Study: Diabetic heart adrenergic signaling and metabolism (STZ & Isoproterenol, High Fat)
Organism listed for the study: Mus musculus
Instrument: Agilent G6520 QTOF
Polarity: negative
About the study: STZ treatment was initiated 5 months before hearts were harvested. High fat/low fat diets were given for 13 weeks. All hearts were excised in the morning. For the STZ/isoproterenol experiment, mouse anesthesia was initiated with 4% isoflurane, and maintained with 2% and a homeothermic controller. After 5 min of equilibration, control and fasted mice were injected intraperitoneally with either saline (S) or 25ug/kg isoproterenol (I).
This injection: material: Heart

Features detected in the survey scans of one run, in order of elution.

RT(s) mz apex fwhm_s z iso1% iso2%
1721 285.100 1.4e3 84 - - -
1721 487.283 1.4e3 47 - - -
1721 345.094 7.6e2 17 - - -
1721 202.054 7.2e2 10 - - -
1721 311.913 6.9e2 22 - - -
1722 337.901 9.1e2 22 - - -
1722 316.884 7.6e2 17 - - -
1722 515.279 7.4e2 10 - - -
1722 830.289 6.9e2 29 - - -
1723 284.268 7.8e2 15 - - -
1723 289.911 7.6e2 8 - - -
1724 660.203 1.3e3 54 1 64 23
1725 256.240 9.6e2 15 - - -
1725 311.169 9.0e2 43 - - -
1726 406.162 1.4e3 40 - - -
1726 293.181 9.9e2 101 - - -
1726 435.284 8.8e2 7 - - -
1727 695.178 1.2e3 59 1 61 -
1727 1005.011 6.9e2 88 - - -
1728 273.886 9.0e2 24 - - -
1728 209.070 7.7e2 35 - - -
1728 515.284 7.6e2 17 - - -
1728 380.907 7.6e2 14 - - -
1728 673.372 7.4e2 7 - - -
1728 475.297 6.9e2 13 - - -
1729 661.205 7.2e2 4 - - -
1729 120.035 6.9e2 8 - - -
1730 327.029 1.2e3 35 - - -
1730 280.986 1.0e3 58 - - -
1730 466.130 7.3e2 29 - - -
1731 174.061 1.3e3 73 - - -
1731 422.232 8.6e2 31 - - -
1732 830.285 7.1e2 5 - - -
1732 444.973 7.0e2 22 - - -
1734 448.264 9.5e2 8 - - -
1734 449.293 8.6e2 12 - - -
1736 442.139 1.2e3 50 - - -
1736 274.882 9.4e2 11 - - -
1737 338.898 1.1e3 8 - - -
1737 984.995 8.3e2 262 - - -
1737 636.217 7.8e2 22 - - -
1738 271.101 1.5e3 24 - - -
1738 600.240 9.1e2 27 - - -
1738 276.933 8.0e2 43 - - -
1738 709.232 7.9e2 34 - - -
1738 134.974 7.2e2 14 - - -
1739 358.883 7.9e2 38 - - -
1739 120.039 6.9e2 8 - - -
1740 489.285 1.0e3 13 - - -
1740 260.922 9.7e2 94 - - -
1740 603.962 8.8e2 235 - - -
1740 673.258 7.3e2 34 - - -
1741 327.032 1.0e3 18 - - -
1741 361.191 7.8e2 35 - - -
1741 332.921 7.2e2 21 - - -
1742 287.915 1.2e3 45 - - -
1742 831.284 1.0e3 42 - - -
1742 475.297 7.0e2 12 - - -
1743 249.040 1.3e3 36 - - -
1743 380.906 8.0e2 24 - - -
1743 345.089 7.7e2 18 - - -
1744 274.885 9.6e2 23 - - -
1744 449.293 8.1e2 15 - - -
1744 241.218 7.0e2 25 - - -
1744 486.256 7.0e2 21 - - -
1745 273.888 1.0e3 24 - - -
1745 253.022 8.0e2 16 - - -
1745 138.944 7.7e2 7 - - -
1745 501.269 7.4e2 21 - - -
1745 635.359 7.0e2 16 - - -
1746 230.918 8.1e2 20 - - -
1747 794.313 9.0e2 25 - - -
1747 444.978 7.2e2 6 - - -
1748 358.886 8.6e2 13 - - -
1749 337.901 9.1e2 51 - - -
1749 1122.010 6.8e2 7 - - -
1750 330.978 1.2e3 54 - - -
1751 248.975 1.5e3 58 - - -
1751 311.911 8.2e2 39 - - -
1751 334.144 7.4e2 11 - - -
1752 274.055 8.8e2 77 - - -
1754 314.909 9.8e2 27 - - -
1754 345.095 9.8e2 10 - - -
1755 345.090 9.2e2 25 - - -
1755 273.883 8.6e2 7 - - -
1755 318.888 7.9e2 26 - - -
1756 249.043 1.2e3 5 - - -
1756 120.040 8.6e2 18 - - -
1757 489.281 9.4e2 28 - - -
1757 230.920 7.7e2 28 - - -
1758 193.055 7.0e2 9 - - -
1759 503.278 7.5e2 8 - - -
1759 318.155 7.3e2 9 - - -
1759 525.335 7.1e2 8 - - -
1760 361.194 9.1e2 18 - - -
1761 241.220 8.2e2 15 - - -
1761 519.115 7.7e2 9 - - -
1762 406.160 1.5e3 58 - - -
1762 330.981 1.0e3 6 - - -
1762 202.056 8.5e2 129 - - -
1762 338.895 7.4e2 17 - - -
1763 433.295 1.4e3 47 - - -
1763 487.284 1.1e3 45 - - -
1763 280.907 8.5e2 34 - - -
1763 284.269 8.0e2 11 - - -
1763 316.881 7.7e2 10 - - -
1764 432.263 7.9e2 29 - - -
1766 291.101 1.0e3 15 - - -
1766 171.140 8.0e2 12 - - -
1767 195.035 7.6e2 9 - - -
1767 449.286 7.3e2 28 - - -
1767 332.920 6.9e2 35 - - -
1770 444.243 8.9e2 22 - - -
1770 311.169 8.7e2 35 - - -
1771 271.104 1.4e3 39 - - -
1771 330.977 1.1e3 11 - - -
1772 691.977 1.2e3 157 - - -
1772 325.185 1.1e3 60 - - -
1773 561.321 8.1e2 26 - - -
1773 461.276 7.4e2 6 - - -
1774 430.977 1.3e3 140 - - -
1774 196.908 1.2e3 6 - - -
1775 318.886 7.8e2 40 - - -
1775 193.058 7.1e2 31 - - -
1776 146.030 1.6e3 39 - - -
1776 316.881 8.5e2 10 - - -
1777 380.902 7.4e2 32 - - -
1778 195.911 1.2e3 13 - - -
1778 209.939 8.2e2 11 - - -
1779 111.003 7.3e2 29 - - -
1780 284.269 7.3e2 11 - - -
1781 480.972 7.9e2 31 - - -
1781 241.221 7.4e2 15 - - -
1781 334.148 7.0e2 15 - - -
1782 461.282 9.8e2 21 - - -
1782 416.266 7.4e2 12 - - -
1783 196.906 1.5e3 12 - - -
1783 350.862 8.6e2 46 - - -
1783 345.092 8.2e2 24 - - -
1784 958.240 9.0e2 6 - - -
1785 249.038 1.1e3 38 - - -
1785 293.178 1.1e3 22 - - -
1785 561.324 7.6e2 17 - - -
1785 132.870 7.4e2 41 - - -
1787 177.045 1.3e3 4 - - -
1787 364.890 9.0e2 20 - - -
1787 120.038 8.3e2 35 - - -
1787 134.975 7.7e2 30 - - -
1788 256.239 1.0e3 79 - - -
1788 212.084 8.9e2 67 - - -
1789 519.113 1.1e3 20 - - -
1789 260.920 8.1e2 5 - - -
1789 291.104 8.0e2 17 - - -
1789 991.960 7.6e2 10 - - -
1790 292.893 1.4e3 21 - - -
1790 337.899 8.6e2 9 - - -
1790 637.212 7.4e2 44 - - -
1791 316.885 9.2e2 73 - - -
1792 177.043 1.3e3 14 - - -
1792 314.907 1.1e3 21 - - -
1792 261.058 8.0e2 15 - - -
1792 338.896 7.3e2 30 - - -
1793 176.898 1.5e3 7 - - -
1794 209.936 7.6e2 21 - - -
1795 480.971 7.7e2 26 - - -
1796 380.906 6.9e2 16 - - -
1797 241.218 8.5e2 35 - - -
1798 332.273 1.5e3 79 - - -
1798 214.916 1.4e3 97 - - -
1799 273.885 1.1e3 84 - - -
1799 193.053 7.2e2 12 - - -
1800 138.943 7.3e2 25 - - -
1801 432.266 8.7e2 35 - - -
1802 473.284 7.0e2 30 - - -
1803 259.921 1.5e3 18 - - -
1803 330.981 9.2e2 17 - - -
1803 202.057 8.5e2 22 - - -
1803 337.902 8.5e2 14 - - -
1803 404.236 7.1e2 11 - - -
1804 292.894 1.3e3 49 - - -
1804 422.227 1.0e3 8 - - -
1804 314.908 9.5e2 26 - - -
1804 293.182 8.9e2 29 - - -
1804 318.153 7.2e2 7 - - -
1807 637.205 7.5e2 11 - - -
1808 120.038 9.5e2 21 - - -
1808 284.270 9.0e2 46 - - -
1808 407.160 7.5e2 53 - - -
1809 330.974 8.1e2 13 - - -
1810 248.976 1.3e3 40 - - -
1810 330.921 1.2e3 40 - - -
1810 274.883 9.8e2 61 - - -
1811 249.038 1.4e3 27 - - -
1811 318.883 7.4e2 13 - - -
1813 325.188 9.9e2 5 - - -
1813 316.881 9.5e2 11 - - -
1813 525.342 9.2e2 69 - - -
1813 193.055 8.9e2 11 - - -
1813 188.940 8.4e2 44 - - -
1813 234.999 8.3e2 38 - - -
1815 389.307 1.2e3 18 - - -
1816 196.906 1.5e3 51 - - -
1816 202.056 8.0e2 89 - - -
1816 291.099 7.4e2 16 - - -
1817 325.186 9.7e2 37 - - -
1817 192.072 8.2e2 68 - - -
1817 332.917 7.4e2 23 - - -
1819 480.977 7.7e2 17 - - -
1819 280.986 7.3e2 21 - - -
1820 248.977 1.1e3 6 - - -
1820 600.240 8.1e2 73 - - -
1824 195.909 1.5e3 124 - - -
1824 519.111 9.6e2 50 - - -
1824 345.086 7.2e2 12 - - -
1824 447.265 7.2e2 8 - - -
1825 274.886 9.3e2 20 - - -
1826 339.036 7.5e2 55 - - -
1827 350.863 7.7e2 22 - - -
1827 329.095 7.2e2 16 - - -
1828 287.911 8.4e2 12 - - -
1829 345.091 9.8e2 23 - - -
1829 193.059 7.8e2 20 - - -
1829 330.974 7.3e2 20 - - -
1829 361.188 7.0e2 10 - - -
1830 330.923 1.1e3 59 - - -
1830 209.069 8.6e2 15 - - -
1831 364.892 8.5e2 58 - - -
1831 1122.018 8.0e2 96 - - -
1831 188.941 6.9e2 64 - - -
1832 176.900 1.6e3 34 - - -
1833 318.150 9.0e2 69 - - -
1834 248.974 1.3e3 23 - - -
1834 159.847 1.2e3 194 - - -
1834 367.243 1.1e3 8 - - -
1834 991.952 9.9e2 262 - - -
1834 318.155 7.0e2 9 - - -
1835 155.949 1.1e3 67 - - -
1836 958.237 9.8e2 8 - - -
1836 241.219 8.3e2 23 - - -
1837 637.212 8.6e2 76 - - -
1837 489.279 7.1e2 26 - - -
1838 259.926 1.1e3 15 - - -
1838 313.913 8.5e2 16 - - -
1838 209.068 7.1e2 5 - - -
1840 259.922 1.3e3 72 - - -
1840 561.323 8.5e2 43 - - -
1840 407.270 7.3e2 10 - - -
1840 280.905 6.9e2 78 - - -
1841 389.311 1.1e3 87 - - -
1841 132.870 7.6e2 42 - - -
1842 249.039 1.3e3 25 - - -
1842 433.295 1.2e3 19 - - -
1842 480.968 6.9e2 11 - - -
1843 711.943 8.5e2 173 - - -
1844 599.235 1.4e3 104 - - -
1844 156.949 8.0e2 6 - - -
1845 275.109 1.5e3 23 - - -
1845 293.181 7.5e2 37 - - -
1846 265.149 1.3e3 26 - - -
1846 337.898 7.7e2 7 - - -
1847 273.883 7.9e2 15 - - -
1848 174.061 1.2e3 49 - - -
1848 287.912 6.9e2 13 - - -
1849 1122.027 8.3e2 11 - - -
1849 636.213 7.6e2 171 - - -
1851 314.907 7.7e2 27 - - -
1852 248.974 1.3e3 21 - - -
1852 337.904 8.4e2 5 - - -
1852 235.002 7.9e2 14 - - -
1853 136.893 1.3e3 62 - - -
1855 330.981 9.0e2 18 - - -
1855 274.886 8.7e2 23 - - -
1855 310.903 8.3e2 11 - - -
1855 156.951 8.0e2 19 - - -
1856 1159.992 1.0e3 300 - - -
1856 350.860 7.7e2 28 - - -
1857 938.996 1.0e3 335 - - -
1857 325.184 8.3e2 10 - - -
1858 177.043 1.4e3 65 - - -
1858 407.159 1.0e3 49 - - -
1858 273.885 7.5e2 32 - - -
1859 230.988 8.2e2 18 - - -
1859 432.264 7.9e2 52 - - -
1860 291.090 7.3e2 6 - - -
1860 256.237 7.3e2 9 - - -
1860 327.027 6.9e2 15 - - -
1862 265.152 1.4e3 14 - - -
1862 249.037 1.1e3 9 - - -
1862 396.865 8.8e2 38 - - -
1863 292.895 1.3e3 33 - - -
1863 274.055 1.2e3 92 - - -
1863 358.883 7.1e2 38 - - -
1864 265.149 1.2e3 48 - - -
1864 284.270 7.1e2 49 - - -
1864 209.072 6.9e2 24 - - -
1865 198.957 1.4e3 77 - - -
1866 257.927 1.5e3 19 - - -
1866 197.810 7.7e2 15 - - -
1867 214.918 1.1e3 14 - - -
1867 291.098 6.9e2 14 - - -
1868 292.892 1.3e3 15 - - -
1869 447.273 8.9e2 8 - - -
1869 433.295 8.4e2 36 - - -
1869 327.032 8.0e2 19 - - -
1870 316.884 9.2e2 42 - - -
1870 261.129 8.6e2 16 - - -
1872 392.292 1.4e3 153 - - -
1873 177.040 1.3e3 5 - - -
1874 487.286 7.7e2 14 - - -
1875 235.000 7.6e2 39 - - -
1876 193.057 9.7e2 67 - - -
1876 330.979 8.0e2 5 - - -
1876 517.270 7.9e2 10 - - -
1876 339.036 7.8e2 78 - - -
1877 332.271 1.2e3 18 - - -
1877 515.282 7.5e2 59 - - -
1878 230.919 8.4e2 107 - - -
1878 253.025 7.3e2 20 - - -
1879 599.234 1.3e3 44 - - -
1879 174.061 1.2e3 97 - - -
1879 291.093 6.9e2 14 - - -
1881 330.920 1.4e3 22 - - -
1881 177.043 1.2e3 16 - - -
1881 325.186 8.2e2 54 - - -
1881 280.909 7.1e2 9 - - -
1882 276.934 7.1e2 68 - - -
1883 156.951 9.0e2 17 - - -
1883 466.128 8.7e2 12 - - -
1883 214.918 8.6e2 4 - - -
1884 691.978 1.1e3 60 - - -
1884 345.092 9.6e2 29 - - -
1884 274.883 9.2e2 33 - - -
1884 447.275 7.2e2 17 - - -
1885 465.127 1.3e3 8 - - -
1885 407.270 7.4e2 19 - - -
1886 192.072 7.9e2 85 - - -
1888 174.957 1.1e3 70 - - -
1889 367.242 8.3e2 10 - - -
1891 209.072 8.7e2 29 - - -
1891 273.884 8.0e2 19 - - -
1891 287.913 7.9e2 23 - - -
1894 430.979 7.3e2 19 - - -
1895 260.922 1.0e3 58 - - -
1895 130.993 7.1e2 19 - - -
1896 327.029 8.4e2 15 - - -
1897 259.923 1.1e3 115 - - -
1897 188.942 7.1e2 5 - - -
1898 599.239 1.1e3 8 - - -
1900 214.915 1.0e3 66 - - -
1900 212.084 8.6e2 87 - - -
1900 332.915 7.1e2 8 - - -
1901 265.152 9.3e2 16 - - -
1901 230.918 8.2e2 41 - - -
1901 274.883 8.1e2 25 - - -
1902 249.037 1.2e3 5 - - -
1902 292.892 1.1e3 30 - - -
1902 316.883 9.8e2 22 - - -
1902 220.067 7.0e2 27 - - -
1903 1122.019 8.6e2 128 - - -
1904 407.158 7.4e2 11 - - -
1905 828.991 8.6e2 221 - - -
1905 290.061 7.5e2 42 - - -
1906 177.044 1.4e3 16 - - -
1906 396.864 9.1e2 65 - - -
1907 256.237 8.0e2 52 - - -
1907 188.940 9.1e2 21 - - -
1908 444.136 7.3e2 73 - - -
1909 292.894 1.1e3 22 - - -
1909 120.038 7.6e2 34 - - -
1909 380.903 7.0e2 10 - - -
1910 196.906 1.5e3 140 - - -
1910 599.233 1.1e3 15 - - -
1911 316.888 9.6e2 9 - - -
1912 195.910 1.2e3 13 - - -
1912 195.813 7.8e2 94 - - -
1913 249.037 1.5e3 7 - - -
1914 519.113 7.5e2 70 - - -
1915 461.282 6.9e2 7 - - -
1916 249.040 1.2e3 16 - - -
1916 329.290 1.1e3 42 - - -
1916 380.977 9.2e2 26 - - -
1916 280.987 8.4e2 19 - - -
1919 235.000 7.9e2 15 - - -
1920 193.062 8.3e2 7 - - -
1924 599.232 1.2e3 14 - - -
1924 273.885 9.9e2 54 - - -
1927 265.028 8.6e2 39 - - -
1927 430.976 8.2e2 50 - - -
1927 197.810 8.0e2 46 - - -
1928 327.026 9.0e2 5 - - -
1928 389.310 8.6e2 33 - - -
1929 274.883 7.5e2 20 - - -
1932 174.954 8.0e2 14 - - -
1933 159.847 1.2e3 63 - - -
1933 600.239 7.7e2 76 - - -
1933 380.974 7.1e2 10 - - -
1934 329.289 1.0e3 51 - - -
1934 318.882 8.2e2 31 - - -
1935 407.156 7.3e2 18 - - -
1936 285.102 1.6e3 6 - - -
